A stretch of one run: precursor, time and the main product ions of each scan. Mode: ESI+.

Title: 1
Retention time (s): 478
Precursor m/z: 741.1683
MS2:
m/z 115.051 i 6
m/z 117.065 i 6
m/z 175.111 i 8
m/z 186.104 i 6
m/z 273.177 i 5
m/z 365.100 i 10
m/z 461.286 i 5
m/z 468.301 i 5
m/z 511.339 i 5
m/z 527.149 i 8
m/z 548.351 i 4
m/z 563.371 i 5
m/z 584.885 i 4
m/z 679.446 i 4
m/z 737.486 i 9
m/z 737.990 i 4
m/z 739.489 i 5
m/z 741.168 i 100
//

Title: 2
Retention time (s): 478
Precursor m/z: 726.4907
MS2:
m/z 117.065 i 6
m/z 157.099 i 4
m/z 175.110 i 3
m/z 186.104 i 4
m/z 215.126 i 3
m/z 233.159 i 3
m/z 325.103 i 3
m/z 365.098 i 4
m/z 380.235 i 3
m/z 432.257 i 3
m/z 438.275 i 4
m/z 439.270 i 4
m/z 505.321 i 3
m/z 685.439 i 22
m/z 686.444 i 8
m/z 723.485 i 5
m/z 724.472 i 3
m/z 726.491 i 100
//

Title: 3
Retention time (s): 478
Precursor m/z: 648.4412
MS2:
m/z 157.080 i 2
m/z 175.113 i 2
m/z 215.125 i 3
m/z 342.214 i 2
m/z 365.097 i 6
m/z 438.278 i 3
m/z 467.309 i 2
m/z 496.824 i 2
m/z 525.347 i 2
m/z 563.377 i 3
m/z 621.414 i 2
m/z 645.427 i 8
m/z 645.487 i 7
m/z 645.670 i 6
m/z 645.925 i 4
m/z 646.182 i 2
m/z 646.491 i 3
m/z 648.439 i 100
//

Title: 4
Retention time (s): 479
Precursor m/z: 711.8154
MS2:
m/z 115.048 i 3
m/z 117.064 i 4
m/z 175.113 i 4
m/z 365.099 i 7
m/z 366.096 i 5
m/z 389.243 i 3
m/z 505.324 i 3
m/z 518.332 i 3
m/z 527.155 i 4
m/z 551.331 i 4
m/z 563.365 i 3
m/z 607.388 i 4
m/z 621.422 i 3
m/z 663.451 i 5
m/z 664.459 i 5
m/z 709.429 i 4
m/z 709.490 i 3
m/z 711.816 i 100
//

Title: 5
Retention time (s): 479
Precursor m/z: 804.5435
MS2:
m/z 99.053 i 10
m/z 115.047 i 4
m/z 117.061 i 6
m/z 157.098 i 11
m/z 175.114 i 5
m/z 273.171 i 3
m/z 365.098 i 5
m/z 447.287 i 4
m/z 469.282 i 4
m/z 533.361 i 3
m/z 556.344 i 4
m/z 563.365 i 4
m/z 614.891 i 5
m/z 621.419 i 4
m/z 679.456 i 7
m/z 689.221 i 3
m/z 799.494 i 4
m/z 804.540 i 100
//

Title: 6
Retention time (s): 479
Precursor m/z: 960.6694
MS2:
m/z 99.053 i 3
m/z 115.048 i 3
m/z 117.064 i 7
m/z 157.082 i 3
m/z 175.113 i 6
m/z 186.104 i 7
m/z 389.242 i 4
m/z 447.290 i 4
m/z 505.324 i 2
m/z 506.343 i 3
m/z 563.375 i 3
m/z 621.411 i 4
m/z 737.508 i 3
m/z 795.549 i 4
m/z 853.599 i 3
m/z 905.760 i 4
m/z 906.783 i 2
m/z 960.668 i 100
//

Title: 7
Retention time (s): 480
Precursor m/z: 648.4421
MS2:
m/z 117.067 i 3
m/z 157.081 i 3
m/z 175.113 i 4
m/z 186.106 i 4
m/z 365.098 i 9
m/z 389.244 i 5
m/z 438.784 i 3
m/z 447.284 i 4
m/z 467.305 i 6
m/z 505.325 i 3
m/z 554.387 i 3
m/z 612.407 i 3
m/z 621.413 i 3
m/z 645.427 i 5
m/z 645.493 i 5
m/z 645.675 i 7
m/z 645.921 i 5
m/z 648.440 i 100
//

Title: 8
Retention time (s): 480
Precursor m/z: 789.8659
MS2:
m/z 89.032 i 5
m/z 99.052 i 3
m/z 115.048 i 3
m/z 117.064 i 6
m/z 175.114 i 6
m/z 186.105 i 8
m/z 195.092 i 4
m/z 233.164 i 3
m/z 365.096 i 4
m/z 396.228 i 4
m/z 409.258 i 3
m/z 447.281 i 6
m/z 518.342 i 3
m/z 527.152 i 3
m/z 679.470 i 4
m/z 787.455 i 6
m/z 787.565 i 4
m/z 789.864 i 100
//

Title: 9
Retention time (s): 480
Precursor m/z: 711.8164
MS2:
m/z 117.065 i 5
m/z 388.238 i 3
m/z 389.248 i 3
m/z 438.277 i 3
m/z 447.289 i 3
m/z 467.300 i 3
m/z 495.265 i 3
m/z 504.317 i 4
m/z 551.326 i 6
m/z 562.361 i 3
m/z 591.897 i 3
m/z 607.397 i 5
m/z 608.394 i 3
m/z 663.458 i 8
m/z 664.449 i 4
m/z 665.446 i 3
m/z 709.532 i 3
m/z 711.815 i 100
//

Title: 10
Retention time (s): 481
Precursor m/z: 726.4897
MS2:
m/z 99.051 i 4
m/z 117.066 i 8
m/z 157.080 i 4
m/z 175.113 i 4
m/z 177.094 i 5
m/z 186.102 i 6
m/z 325.100 i 5
m/z 365.100 i 4
m/z 371.231 i 4
m/z 438.282 i 4
m/z 439.268 i 5
m/z 504.322 i 4
m/z 527.156 i 4
m/z 685.437 i 31
m/z 686.434 i 14
m/z 723.504 i 4
m/z 724.468 i 5
m/z 726.492 i 100
//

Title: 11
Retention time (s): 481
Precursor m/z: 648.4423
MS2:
m/z 186.103 i 3
m/z 365.096 i 11
m/z 389.245 i 4
m/z 409.262 i 3
m/z 438.279 i 3
m/z 447.287 i 3
m/z 467.314 i 3
m/z 505.325 i 5
m/z 563.365 i 3
m/z 645.418 i 6
m/z 645.490 i 7
m/z 645.553 i 3
m/z 645.674 i 7
m/z 645.925 i 7
m/z 646.174 i 3
m/z 646.423 i 4
m/z 646.471 i 4
m/z 648.442 i 100
//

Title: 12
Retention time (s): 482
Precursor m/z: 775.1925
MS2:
m/z 81.000 i 3
m/z 115.049 i 3
m/z 117.064 i 4
m/z 157.099 i 4
m/z 175.112 i 6
m/z 186.103 i 3
m/z 273.179 i 3
m/z 365.099 i 6
m/z 591.391 i 3
m/z 621.423 i 3
m/z 711.454 i 3
m/z 715.973 i 5
m/z 759.251 i 3
m/z 769.492 i 3
m/z 771.488 i 4
m/z 773.510 i 3
m/z 773.651 i 3
m/z 775.190 i 100
//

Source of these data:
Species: Amycolatopsis sp. AA4
Instrument: impact HD
Study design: Amycolatopsis sp. AA4 was grown on ISP2 agar and extracted to profile its metabolites by LC-MS/MS. Culture extracts are run alongside uninoculated medium controls, analysis blanks and pooled QC samples.
This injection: strain: AA4; extract: 50% methanol in water; method: C18 reversed phase, positive ESI, Q-TOF (impact HD); medium: ISP2 agar; time: 4 days; genome: CP024894
Title: Amycolatopsis sp AA4 - small dataset
